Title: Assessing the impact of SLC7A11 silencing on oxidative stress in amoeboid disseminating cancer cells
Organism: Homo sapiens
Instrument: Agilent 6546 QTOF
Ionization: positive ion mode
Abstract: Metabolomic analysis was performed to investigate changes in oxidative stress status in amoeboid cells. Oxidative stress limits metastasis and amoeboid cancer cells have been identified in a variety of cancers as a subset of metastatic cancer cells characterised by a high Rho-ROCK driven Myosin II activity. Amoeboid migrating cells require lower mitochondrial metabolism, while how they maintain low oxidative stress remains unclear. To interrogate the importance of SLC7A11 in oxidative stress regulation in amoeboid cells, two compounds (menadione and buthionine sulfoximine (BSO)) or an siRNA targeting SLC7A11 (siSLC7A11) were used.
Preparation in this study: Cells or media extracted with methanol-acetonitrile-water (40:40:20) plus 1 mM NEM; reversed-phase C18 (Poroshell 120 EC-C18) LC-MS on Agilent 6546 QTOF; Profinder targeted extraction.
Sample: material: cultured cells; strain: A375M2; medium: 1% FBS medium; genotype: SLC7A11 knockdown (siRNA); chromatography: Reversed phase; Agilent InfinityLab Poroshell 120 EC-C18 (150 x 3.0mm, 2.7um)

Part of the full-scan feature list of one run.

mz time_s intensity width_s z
927.664 1009 6.6e3 9 1
245.076 1009 5.3e3 5 -
316.319 1010 2.6e4 4 1
524.367 1010 2.1e4 50 1
1051.793 1010 1.3e4 21 1
369.346 1010 1.3e4 4 1
569.360 1010 1.1e4 36 1
383.180 1010 7.3e3 5 -
1067.784 1010 6.1e3 8 1
540.393 1010 5.9e3 36 -
399.268 1010 5.3e3 11 -
419.156 1011 2.6e4 4 -
282.277 1011 2.3e4 5 1
300.288 1011 7.7e3 5 -
346.308 1011 7.2e3 5 -
445.181 1011 6.6e3 15 -
355.330 1011 5.4e3 4 -
349.139 1011 5.3e3 8 -
237.110 1012 2.2e4 6 1
209.116 1012 1.7e4 7 -
546.349 1012 1.6e4 53 -
228.267 1012 1.2e4 10 1
349.132 1012 8.1e3 6 -
272.292 1012 6.1e3 7 -
293.172 1012 5.4e3 8 -
531.108 1013 5.3e3 5 -
525.092 1013 5.2e3 5 -
232.110 1014 1.2e4 7 -
383.325 1014 6.5e3 8 -
339.938 1014 5.6e3 11 -
515.279 1015 2.1e4 23 1
339.664 1015 1.2e4 9 2
339.713 1015 9.6e3 11 -
339.257 1015 8.2e3 8 2
339.247 1015 8.1e3 10 -
127.122 1015 7.0e3 8 -
339.900 1015 5.7e3 9 -
110.095 1015 5.2e3 10 -
339.577 1016 1.7e4 10 2
339.643 1016 1.6e4 10 1
339.687 1016 1.1e4 9 3
310.308 1016 9.2e3 8 -
339.848 1016 7.7e3 8 3
339.780 1016 6.4e3 5 3
470.356 1016 6.1e3 5 -
126.090 1016 5.8e3 8 -
339.816 1016 5.8e3 7 3
290.282 1017 1.6e4 9 1
342.370 1017 1.5e4 6 1
339.599 1017 1.5e4 8 2
224.236 1017 9.4e3 8 -
340.581 1017 7.5e3 8 -
339.702 1017 7.4e3 8 3
339.943 1017 6.7e3 9 -
340.015 1017 6.7e3 7 -
339.986 1017 6.1e3 8 -
340.008 1017 6.0e3 9 -
340.155 1017 6.0e3 8 -
340.627 1017 5.7e3 8 3
339.719 1017 5.4e3 8 -
361.316 1018 1.5e4 7 1
339.622 1018 1.5e4 10 2
256.262 1018 1.3e4 10 1
268.298 1018 8.9e3 10 1
339.804 1018 7.9e3 5 3
339.963 1018 7.9e3 9 1
339.827 1018 7.2e3 8 3
252.267 1018 6.9e3 10 -
339.918 1018 6.7e3 7 3
339.754 1018 6.5e3 9 3
339.729 1018 6.4e3 6 3
339.870 1018 6.1e3 9 -
621.409 1018 5.7e3 16 -
340.053 1018 5.6e3 9 -
339.786 1019 6.9e3 9 -
339.775 1019 6.1e3 9 -
369.185 1021 7.5e3 7 -
587.299 1022 7.2e3 24 1
371.324 1023 1.7e4 6 1
277.176 1023 7.1e3 11 -
343.330 1023 6.2e3 5 -
298.307 1023 5.3e3 6 -
449.145 1024 1.8e4 6 1
490.358 1024 1.4e4 5 1
365.312 1024 1.2e4 5 1
316.319 1024 9.4e3 5 -
393.305 1024 6.2e3 6 -
511.247 1024 5.2e3 7 -
372.308 1025 6.3e3 5 -
468.376 1025 5.3e3 8 -
338.260 1026 7.4e3 5 -
515.353 1027 5.2e3 8 1
513.263 1028 1.3e4 11 1
380.253 1029 1.1e4 6 1
416.349 1029 9.2e3 6 1
456.196 1030 8.7e3 11 -
402.235 1030 7.6e3 6 -
264.267 1030 6.3e3 6 -
898.315 1031 5.9e3 9 1
319.056 1032 2.0e4 7 1
311.305 1032 8.2e3 6 -
423.196 1034 2.0e4 6 1
426.366 1034 1.4e4 9 1
448.347 1034 6.6e3 8 -
315.154 1034 5.9e3 8 -
507.195 1035 1.2e4 8 1
256.298 1036 1.8e4 6 1
827.464 1037 1.8e4 7 1
867.365 1037 1.6e4 5 1
412.351 1037 8.9e3 5 -
851.392 1037 8.1e3 5 -
848.535 1037 6.1e3 5 -
415.209 1038 1.3e4 7 1
967.578 1038 8.1e3 6 1
369.345 1040 6.2e3 9 -
293.293 1040 6.1e3 5 -
359.144 1041 1.8e4 6 1
617.244 1041 1.6e4 9 1
391.327 1041 1.2e4 6 1
429.185 1041 9.6e3 40 1
475.322 1042 1.2e4 24 1
339.298 1042 6.8e3 5 -
305.169 1042 6.3e3 11 -
329.133 1044 1.8e4 7 1
287.084 1044 1.4e4 70 -
327.176 1044 9.5e3 6 -
118.085 1044 5.3e3 22 -
409.340 1046 1.8e4 5 1
256.298 1047 1.1e4 7 -
113.059 1047 7.4e3 6 -
433.339 1048 2.3e4 5 -
393.149 1048 1.4e4 6 1
329.227 1048 6.5e3 10 -
524.294 1048 6.0e3 20 -
241.142 1049 2.4e4 7 1
269.136 1049 1.8e4 6 -
135.079 1049 1.5e4 7 -
163.074 1049 1.3e4 6 -
209.116 1049 1.0e4 7 -
339.153 1049 8.7e3 7 -
195.100 1049 8.2e3 5 -
359.303 1049 8.2e3 5 -
367.163 1049 5.9e3 6 -
334.307 1049 5.2e3 4 -
453.170 1050 1.7e4 6 1
107.085 1050 1.6e4 6 -
181.121 1050 1.5e4 5 -
331.166 1050 1.5e4 5 -
103.955 1050 1.3e4 237 -
483.360 1050 5.4e3 21 -
490.287 1051 2.4e4 6 1
359.144 1051 8.7e3 6 -
547.344 1051 5.7e3 22 -
529.354 1052 1.3e4 10 1
415.299 1052 5.9e3 10 -
325.319 1052 5.4e3 7 -
417.141 1053 2.2e4 5 1
104.106 1053 1.4e4 24 -
337.320 1053 7.4e3 6 -
546.276 1053 6.2e3 18 1
340.375 1053 5.9e3 46 -
425.155 1054 6.2e3 11 1
482.358 1055 1.2e4 26 -
351.176 1055 1.1e4 7 -
427.169 1055 1.0e4 19 -
504.339 1055 9.4e3 31 1
493.244 1055 9.3e3 6 2
353.350 1056 1.6e4 9 1
963.498 1056 1.4e4 5 1
194.116 1056 1.2e4 6 -
471.231 1058 1.1e4 6 2
305.282 1058 1.1e4 36 -
343.150 1058 7.3e3 8 1
335.217 1058 7.2e3 15 -
495.217 1058 6.0e3 7 -
319.309 1060 1.5e4 5 1
307.074 1060 1.2e4 6 1
235.131 1060 1.2e4 8 -
449.146 1060 1.0e4 5 1
821.475 1060 6.6e3 6 1
285.092 1060 6.6e3 7 -
771.516 1061 1.8e4 7 1
913.548 1061 1.7e4 5 1
789.420 1061 1.2e4 6 1
391.329 1061 8.9e3 7 1
273.087 1061 8.5e3 7 -
377.164 1061 8.2e3 5 -
546.351 1061 5.4e3 8 -
318.313 1062 1.6e4 5 -
647.387 1062 1.2e4 8 1
415.120 1062 8.3e3 5 -
305.155 1062 6.6e3 7 -
595.281 1063 6.2e3 24 -
355.300 1063 5.8e3 11 -
281.294 1064 1.9e4 6 1
242.915 1065 1.2e4 274 -
280.298 1065 8.3e3 6 -
451.191 1066 1.7e4 6 1
299.100 1066 8.4e3 5 -
421.217 1066 5.6e3 6 -
